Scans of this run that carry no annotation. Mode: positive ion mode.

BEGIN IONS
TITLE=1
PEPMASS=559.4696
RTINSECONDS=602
559.4710 999
556.4371 111
557.4980 50
557.4380 45
305.2495 34
97.0997 26
327.2268 20
137.1327 19
328.2262 19
226.9521 16
END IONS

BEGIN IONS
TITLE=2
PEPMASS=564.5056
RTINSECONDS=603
562.5152 999
561.4778 326
263.2375 269
97.1001 219
265.2474 196
562.3292 169
562.4062 148
149.1366 119
283.2666 114
175.1481 107
END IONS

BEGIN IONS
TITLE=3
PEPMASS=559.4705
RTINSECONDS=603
559.4704 999
133.1008 70
135.1179 66
81.0698 63
95.0901 62
211.1080 62
263.2377 62
556.4396 62
97.1029 59
329.2411 58
END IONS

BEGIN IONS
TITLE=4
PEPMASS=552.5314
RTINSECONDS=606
550.6301 999
298.3488 106
534.5176 43
264.2475 28
516.5162 22
550.5315 22
END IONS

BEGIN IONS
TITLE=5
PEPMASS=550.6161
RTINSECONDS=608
298.3480 999
226.9635 123
345.2508 117
142.0928 109
90.9771 104
482.9969 101
299.3553 96
281.2821 77
224.1239 75
296.3022 72
END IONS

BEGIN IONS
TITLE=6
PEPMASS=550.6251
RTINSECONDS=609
550.6313 999
298.3507 105
299.3519 35
226.9549 25
275.1671 19
334.3323 19
430.1675 19
296.3329 17
548.4995 17
264.2745 16
END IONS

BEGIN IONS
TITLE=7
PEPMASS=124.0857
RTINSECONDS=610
124.0869 999
83.0606 20
83.8964 15
END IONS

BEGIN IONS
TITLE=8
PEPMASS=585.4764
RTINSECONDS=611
582.4559 999
583.4710 852
325.2148 377
582.8641 306
583.3577 291
582.3793 280
303.2287 270
583.9011 265
583.4033 240
326.2225 219
END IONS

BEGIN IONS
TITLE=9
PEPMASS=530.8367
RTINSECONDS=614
226.9534 999
158.9664 219
90.9766 216
393.9806 71
259.0031 66
189.0194 59
399.2273 57
262.2336 54
529.2326 54
326.9640 46
END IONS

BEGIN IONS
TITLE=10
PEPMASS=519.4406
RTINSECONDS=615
519.4385 999
226.9610 66
517.4581 45
319.2578 42
516.3460 33
517.3341 33
104.9703 32
386.9841 32
494.1590 32
517.3752 32
END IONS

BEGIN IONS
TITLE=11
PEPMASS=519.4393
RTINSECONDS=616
519.4397 999
226.9562 137
517.3403 124
516.3235 86
216.9281 71
516.5382 63
312.9949 55
315.9668 53
187.1493 52
170.0323 50
END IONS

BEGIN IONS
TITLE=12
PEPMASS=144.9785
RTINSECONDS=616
121.9661 999
144.9823 170
131.9611 103
123.9622 43
122.9648 25
END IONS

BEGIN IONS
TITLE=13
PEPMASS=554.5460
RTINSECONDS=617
551.6318 999
552.6384 291
550.6298 169
554.5483 139
536.5355 121
298.3431 103
537.5496 81
298.3038 73
219.1039 61
300.3485 61
END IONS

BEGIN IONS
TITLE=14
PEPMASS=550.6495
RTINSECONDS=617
298.3453 999
547.4684 483
536.5502 327
269.2444 289
548.4708 289
90.9750 227
243.9418 213
299.3552 199
548.6081 199
101.1078 175
END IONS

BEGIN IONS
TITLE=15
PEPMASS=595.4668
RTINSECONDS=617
595.4647 999
226.9509 300
313.2140 283
327.2263 199
362.9220 132
90.9767 108
158.9659 91
310.3227 65
294.9329 64
135.0082 56
END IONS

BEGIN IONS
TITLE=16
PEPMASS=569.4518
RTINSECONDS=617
569.4533 999
226.9533 394
313.2181 276
327.2251 241
301.2082 165
430.9166 145
158.9645 140
90.9771 108
283.2654 98
294.9370 93
END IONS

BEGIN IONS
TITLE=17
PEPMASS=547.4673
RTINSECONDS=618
547.4686 999
298.3487 308
226.9570 282
295.8979 216
251.2400 202
545.3961 202
345.2290 194
545.4827 180
320.8669 150
299.3609 145
END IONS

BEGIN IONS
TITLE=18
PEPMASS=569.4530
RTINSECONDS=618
569.4524 999
226.9507 226
313.2116 152
362.9312 146
327.2278 131
158.9634 101
287.1982 90
90.9768 79
430.9119 59
328.2433 56
END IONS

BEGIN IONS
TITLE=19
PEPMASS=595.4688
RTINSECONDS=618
595.4694 999
327.2294 278
313.2110 255
226.9552 141
314.2213 121
158.9641 117
328.2276 83
184.8947 49
430.9091 47
330.2445 38
END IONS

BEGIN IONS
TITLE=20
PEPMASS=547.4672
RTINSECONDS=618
547.4687 999
298.3475 390
226.9550 159
545.4603 138
265.2491 93
527.5277 79
545.3720 79
179.0396 72
388.9914 72
508.3332 70
END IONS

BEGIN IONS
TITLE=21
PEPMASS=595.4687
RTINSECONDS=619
595.4650 999
327.2270 231
313.2135 188
226.9540 186
314.2138 83
430.9137 41
90.9764 40
593.2774 36
362.9273 33
593.3428 28
END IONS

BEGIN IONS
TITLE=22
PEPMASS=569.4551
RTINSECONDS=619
569.4566 999
226.9522 516
362.9294 231
301.2132 220
313.2174 199
158.9651 196
327.2291 178
287.1968 175
294.9468 140
314.2189 124
END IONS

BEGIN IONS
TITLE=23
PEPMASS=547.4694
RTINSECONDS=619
547.4637 999
298.3481 430
352.0793 180
296.3350 172
545.4485 165
158.9634 153
195.9778 146
322.3516 138
477.1787 131
177.0528 127
END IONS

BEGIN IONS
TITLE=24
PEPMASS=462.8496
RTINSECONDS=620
226.9526 999
158.9648 522
90.9772 359
226.9234 136
294.9405 114
461.2581 84
132.9837 74
323.9823 74
184.8697 67
190.0132 64
END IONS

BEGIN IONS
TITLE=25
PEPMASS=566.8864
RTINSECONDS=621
226.9509 999
362.9286 420
158.9644 394
430.9181 217
310.3107 182
294.9334 169
264.2753 137
226.9226 116
535.9224 111
565.3036 100
END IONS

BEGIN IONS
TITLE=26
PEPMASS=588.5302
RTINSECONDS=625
588.5338 999
226.9475 175
90.9760 86
198.8707 63
353.0613 63
585.4951 61
252.8761 60
352.8926 57
251.0053 52
282.9823 51
END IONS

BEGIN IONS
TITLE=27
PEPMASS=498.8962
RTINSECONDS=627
226.9533 999
90.9762 495
158.9657 367
362.9286 263
497.2665 106
430.9300 98
253.8768 92
427.9698 92
333.0088 90
367.0003 84
END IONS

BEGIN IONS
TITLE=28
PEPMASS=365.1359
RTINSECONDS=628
226.9508 999
365.1391 803
90.9758 677
158.9635 594
363.2240 110
114.0350 78
227.9593 76
162.9982 73
283.9585 71
264.0998 68
END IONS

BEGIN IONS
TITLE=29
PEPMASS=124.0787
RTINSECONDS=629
83.0585 999
84.0412 850
107.0598 553
81.0711 446
END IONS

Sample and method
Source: Homo sapiens
MS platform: impact
Study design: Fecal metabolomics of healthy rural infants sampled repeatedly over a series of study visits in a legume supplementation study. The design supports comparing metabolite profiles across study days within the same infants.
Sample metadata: method: C18 reverse phase, ESI positive, Maxis Impact HD; time: day 6; extract: ethanol-water (9:1); material: feces; clinical group: healthy
Title: Malawi Legume Study
Repository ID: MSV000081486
